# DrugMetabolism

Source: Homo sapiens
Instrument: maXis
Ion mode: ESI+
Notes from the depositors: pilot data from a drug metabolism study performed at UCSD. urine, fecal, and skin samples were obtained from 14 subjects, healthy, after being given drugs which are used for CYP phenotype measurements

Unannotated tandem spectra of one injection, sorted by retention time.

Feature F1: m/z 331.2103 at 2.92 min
strong (>30%): 331.2108
medium (5-30%): 174.0915 191.0787 240.9888 298.0357 105.0351 282.1124 255.1180 169.0891 312.0753 169.1276 301.0965 228.9696 256.1198
weak (<5%): 175.0716

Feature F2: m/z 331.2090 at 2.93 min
strong (>30%): 331.2063
medium (5-30%): 301.1138 255.1101 135.0048 210.9144 228.9338 190.0855 247.0681 260.9451 303.1005 237.9803 251.0477 326.9575 227.0098 270.9214 169.0577 195.1110 282.1152 271.1115 229.1319
weak (<5%): 155.0361 196.9277 231.1349 297.2066

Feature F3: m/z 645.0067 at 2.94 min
strong (>30%): 645.0108
medium (5-30%): 587.2416 380.0713 325.0750 468.9090 481.7697 485.0125 442.9092 502.8412 265.0516 454.9064 315.0324 576.2692 188.9096 412.2130 517.7435 132.9901 299.1356 391.1518 603.0450 415.2584 575.9080 632.5521 542.7204

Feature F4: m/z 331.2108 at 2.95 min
strong (>30%): 331.2100
medium (5-30%): 329.1874 283.1161 301.1151 187.1468 288.8187 215.1496 315.1382 211.1483
weak (<5%): 210.9050 222.9540 305.1283 315.0840 109.0993

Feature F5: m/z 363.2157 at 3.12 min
strong (>30%): 363.2175
medium (5-30%): 309.1906 327.1969 361.2314 209.1299 121.0660 336.9366 122.0674 131.0878 184.1195 161.1121 302.9305 86.0945 144.0886 329.1991 243.1739 188.9113 302.1755 345.1864 175.0310 252.8838
weak (<5%): 185.1363 244.8984 297.1771 227.1650 223.1346 325.1774 107.0450 257.1402 291.1760 328.1928 316.9877 147.1142

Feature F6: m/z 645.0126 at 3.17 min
strong (>30%): 645.0153 430.2950 532.5193
medium (5-30%): 400.9936 399.1850 136.0464 451.7798 621.0753 390.1928 467.3493 594.3007 438.0616 464.0279 562.8936 430.2549 477.2125 341.1428 412.3003 601.1747 487.1292 512.8541 642.2985 466.3227 512.2072 472.3077 513.0372 622.0373 335.8332 519.8021

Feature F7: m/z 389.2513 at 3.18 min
strong (>30%): 389.2480
medium (5-30%): 287.0310 292.3611 205.0257 342.1122 208.8590

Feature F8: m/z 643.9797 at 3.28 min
strong (>30%): 310.9829 636.6607 466.7785 466.2277 319.0152 177.0385 486.8964 535.2846 509.0936 600.2331 382.2461 456.8766 578.7332 325.0956 473.3018 561.9742 311.1189 302.2258 507.0541 527.2037
medium (5-30%): 627.1674 278.9950

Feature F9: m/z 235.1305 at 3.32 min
strong (>30%): 235.1312
medium (5-30%): 172.9765 173.0804 107.0822 230.9774 217.1315 150.0657 217.0735
weak (<5%): 175.0184

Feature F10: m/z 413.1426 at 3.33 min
strong (>30%): 142.9371
medium (5-30%): 232.9975 389.2059 95.0868 312.1302 280.1965 320.1605 374.9922 390.1055 355.8930
weak (<5%): 160.9529

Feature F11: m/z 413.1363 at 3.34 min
strong (>30%): 142.9379
medium (5-30%): 413.1320 254.1690 144.9375 76.0406 132.0869 158.0815 267.9732 142.8319 287.1356 379.2036 271.2047 351.0011 160.9518 328.1147
weak (<5%): 335.8978 362.0784 371.1271 322.2677 295.2029 161.9413 356.9091

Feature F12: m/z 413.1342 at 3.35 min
strong (>30%): 142.9387
medium (5-30%): 413.1363 189.1291 404.0135 373.9775 339.2795 99.9752 330.9464 322.2598 331.2023 250.9266 371.0157 81.0696 254.2032 288.1543 390.0791 172.1188 266.8885 272.1935
weak (<5%): 240.1696 333.2395 337.2098 381.0491

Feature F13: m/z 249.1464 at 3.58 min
strong (>30%): 249.1431
medium (5-30%): 203.1037

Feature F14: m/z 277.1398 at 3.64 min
strong (>30%): 277.1425
medium (5-30%): 222.2139 240.1001

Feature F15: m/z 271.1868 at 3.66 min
strong (>30%): 271.1865
medium (5-30%): 253.1752 135.0054 195.1347 201.0519 141.1246 187.1529 252.2001 135.0797 134.0741 191.1752 151.0423 262.3196
weak (<5%): 247.0519 95.0832

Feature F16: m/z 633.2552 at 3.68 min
strong (>30%): 633.2526
medium (5-30%): 427.1586 299.1325 430.1754 194.0883 299.1070 272.9353 550.1152 300.1531 238.9212 413.1420 521.9402 455.2119 207.1103 214.0957 255.1165 302.1269 398.8310 495.9339 563.2173 603.1686 182.0925 314.1234 454.9734 241.0950 253.1273 328.8726 158.9028 466.0625 367.1676 562.1213 299.0657 532.9634 227.1222 315.1293 365.1674

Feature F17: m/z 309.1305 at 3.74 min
strong (>30%): 309.1303
medium (5-30%): 307.1879 227.9217
weak (<5%): 209.1126 80.9492 264.1045 288.9676 267.1943 208.8781 229.9918 223.0929 300.9156 254.7925 242.0399

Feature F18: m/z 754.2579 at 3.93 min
strong (>30%): 584.2657 299.1392 450.1117 468.1292
medium (5-30%): 585.2682 286.1341 736.2408 317.0909 452.1046 300.1439 737.2396 289.1422 586.2673 510.9271 211.1383 735.9227 333.9430 348.1090 402.3627 488.8964 271.1428 363.1016 615.2346 729.0204 392.7910 438.1160 506.7095 570.9218 712.9214 269.1204 489.8922 633.0547 735.2418 228.1208 635.0370 655.0765

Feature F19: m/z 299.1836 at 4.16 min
strong (>30%): 299.1846
medium (5-30%): 228.1233 258.9102 83.0859
weak (<5%): 296.9407

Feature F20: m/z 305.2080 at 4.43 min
strong (>30%): 305.2103
medium (5-30%): 276.8878 223.1166 258.9197 128.9513
weak (<5%): 258.0706

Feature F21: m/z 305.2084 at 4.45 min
strong (>30%): 305.2084
medium (5-30%): 278.1026 153.9813 265.1788
weak (<5%): 251.0794 281.1605 92.0584 188.9190 213.2419 80.9467 231.1238 240.1136

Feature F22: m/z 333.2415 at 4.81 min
strong (>30%): 333.2399
medium (5-30%): 309.2300 240.9031 83.0200 239.2806 91.0505 225.1934 97.1022 162.9066 232.9288 291.0209
weak (<5%): 238.9386 277.1024

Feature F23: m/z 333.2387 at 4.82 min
strong (>30%): 333.2373
medium (5-30%): 331.2292 286.8186
weak (<5%): 160.9160 163.9012 243.0227 331.1474 271.1074 175.1138

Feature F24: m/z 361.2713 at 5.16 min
strong (>30%): 361.2718
medium (5-30%): 359.2468 164.9010 354.0775 254.9232 190.9009 268.2946

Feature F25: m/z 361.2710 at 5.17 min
strong (>30%): 361.2709
medium (5-30%): 199.1255 260.2117 141.1261 336.0428 190.9085
weak (<5%): 148.0066 244.8451 359.2780 301.1336 231.0589 347.0534 158.9597

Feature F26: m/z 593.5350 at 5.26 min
strong (>30%): 593.5309
medium (5-30%): 576.5238 591.4305 224.8853 219.2141 279.2370 591.3141 261.1423 575.5270 336.2099 545.3294 207.1081 548.2998 552.3342 403.1283 191.0697 288.2345 255.2089 116.0674 341.2401 125.1353 131.0896 179.1875 561.3572 151.1467 189.0993 353.2705 381.2802 275.2393 576.5921 189.1194 297.2647 346.7785 432.3824 449.3766 223.1645

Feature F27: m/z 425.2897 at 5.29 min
strong (>30%): 425.2917
medium (5-30%): 387.3320 119.0847 125.0994 311.2899 301.1413 407.3574 198.8647 370.3118 297.1600 423.2904 363.1692 389.3389 109.0978 385.1166 409.3441 340.2755

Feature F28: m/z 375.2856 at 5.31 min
strong (>30%): 375.2911
medium (5-30%): 235.1029 147.9986 151.1085 258.9084 331.2961 357.2800 270.8105 360.3357 333.2954 204.9336

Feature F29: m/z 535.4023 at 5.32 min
strong (>30%): 535.3995 533.3776
medium (5-30%): 349.3264 339.2521 295.2111 305.0798 255.1533 503.4099 390.3356 330.8039 352.8093 83.0475 425.8409 445.3621 111.1172 283.2635 519.4130 485.3932 515.1611 159.1222 255.1214 515.3666 203.1426 309.2680 341.2740 379.2948 499.3543 533.8506 163.1462 263.2438 280.2542 347.9078 407.1214 358.1961 287.2483 405.3233

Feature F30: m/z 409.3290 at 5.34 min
strong (>30%): 409.3281
medium (5-30%): 363.2775 407.1576 189.0036 407.2139 127.0840 364.2043 271.1481 310.7803 392.3143 226.2295 373.2998 393.3405 209.0810 233.2213 283.1147
weak (<5%): 343.8094 317.2503 326.8015

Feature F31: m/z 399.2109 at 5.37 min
strong (>30%): 399.2124
medium (5-30%): 160.9536 156.1371 357.1990 387.0052 397.4464 338.2863 351.3123 382.3236

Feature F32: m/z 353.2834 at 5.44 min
strong (>30%): 331.3032 313.2889 332.2974
medium (5-30%): 295.2798 305.2161 112.0647 139.1131 331.2189 165.0916 181.0298 132.9769 349.1718 99.0598 117.0762 189.0108 333.2963 283.2354 335.2816 351.2134 203.1024 334.0406 173.0471 331.1322 319.2148 216.9206 349.3046 215.1857 351.1425
weak (<5%): 253.2283 349.8202

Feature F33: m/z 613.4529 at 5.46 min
strong (>30%): 611.4498 611.3832 193.1583 299.2592 507.2551 451.3640 199.0038 319.2608 316.1366 451.3997 262.8333 264.2408 435.3454 474.8859 573.5861 155.1420 474.3712 318.7327 342.3097 418.3829 575.4521 560.0673 394.0424 152.1515 424.7253 223.1690 426.3396 221.2216 437.3643 521.3096 523.3219 133.1004 181.1575 428.3721 445.3718 576.4861

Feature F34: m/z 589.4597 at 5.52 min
strong (>30%): 587.5491
medium (5-30%): 573.4489 362.2351 279.2289 557.4691 389.3430 339.2467 425.3476 575.4650 295.2225 309.2078 587.4279 558.0191 232.0478 291.1551 148.1170
weak (<5%): 146.1023 395.3014 503.2649 586.0337 544.2159 243.2083 298.9275 514.1885 586.2862 587.4885 181.1234 340.2510 574.4703 167.1045 191.1416 387.3404 393.3339 419.3480 479.3527 556.4496

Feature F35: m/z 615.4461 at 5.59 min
strong (>30%): 613.4382
medium (5-30%): 613.3810 337.2379 179.1436 335.2255 498.3952 451.4129 540.0588 170.0865 175.1540 599.4711 263.2342 543.1492 339.2455 381.3120 430.8969 236.2458 445.3012 279.2657 299.2333 300.2570 336.2045 435.3279 495.3329 569.4545 612.2800 153.1463 476.1991 299.2647 418.6747 559.5086 585.4210 532.1434 540.0057 305.2051 312.9490

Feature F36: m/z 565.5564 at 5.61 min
strong (>30%): 563.4268 339.2483 282.2758 310.3076
medium (5-30%): 299.3065 309.3282 327.3446 340.2531 565.5596 283.1875 279.2365 312.3445 153.0809 218.8388 94.0641 133.0847 247.1659 137.1313 342.7724 460.2831 488.1092 203.1757 282.2159 531.4400 210.9924 434.3310 185.0145 261.2199 162.1242 168.0636 520.6993 563.8297 163.1464 496.2811 232.9656 300.3090

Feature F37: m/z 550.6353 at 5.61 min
strong (>30%): 165.0933 310.3111 179.1432 529.4434 150.1343 548.8124 218.0149 303.2323 232.1006 279.0945 517.3934 335.2133 356.9373 492.1386 251.1756 391.3215 414.7757 527.2504 383.3008 434.9905 499.3085 348.7570 513.3944 506.1511 533.4462 447.7200 515.2842 515.4372 416.3420 438.8253 548.5558

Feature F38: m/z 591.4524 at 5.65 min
strong (>30%): 591.4591 588.5469 279.2277
medium (5-30%): 589.4520 403.3571 339.2481 389.3379 111.0797 433.3410 311.2163 557.4533 577.4849 540.4462 471.3138 277.2224 589.5643 99.0805 175.1467 281.2506 375.3669 541.4478 311.2563 389.3044 284.8473 387.3273 576.4752 295.2260 278.2251 195.1302 316.2086 553.3376 173.1358 283.0715 405.3723 459.3186 575.4598

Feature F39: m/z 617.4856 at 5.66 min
strong (>30%): 615.4608
medium (5-30%): 540.0055 337.2410 415.9676 477.9964 186.9634 558.0097 393.9751 282.2525 299.2661 331.9511 227.9225 228.9196 351.9626 413.9778 245.9380 212.9174 289.9399 267.9411 188.9818 234.9600 346.7941 396.1329 558.8016 272.9346 543.6526 447.3220 578.8349 291.2354 417.1528 186.0452 603.0984 153.0791 615.3154 568.3240
weak (<5%): 291.9353

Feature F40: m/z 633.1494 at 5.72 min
strong (>30%): 633.1481
medium (5-30%): 357.0691 225.0614 223.0615 631.4260 373.1043 282.0483 355.0648 371.1039
weak (<5%): 281.2440 372.0960 374.0956 282.2481 299.0663 356.0704 358.0697 224.0653 156.0685 300.2622 359.0344 629.8826 497.3601 123.1103 341.0326 422.1147 362.1450 373.2268 430.0879 237.0358 353.2275 447.1064 281.0546 284.0372 616.7180 156.1139 299.2723
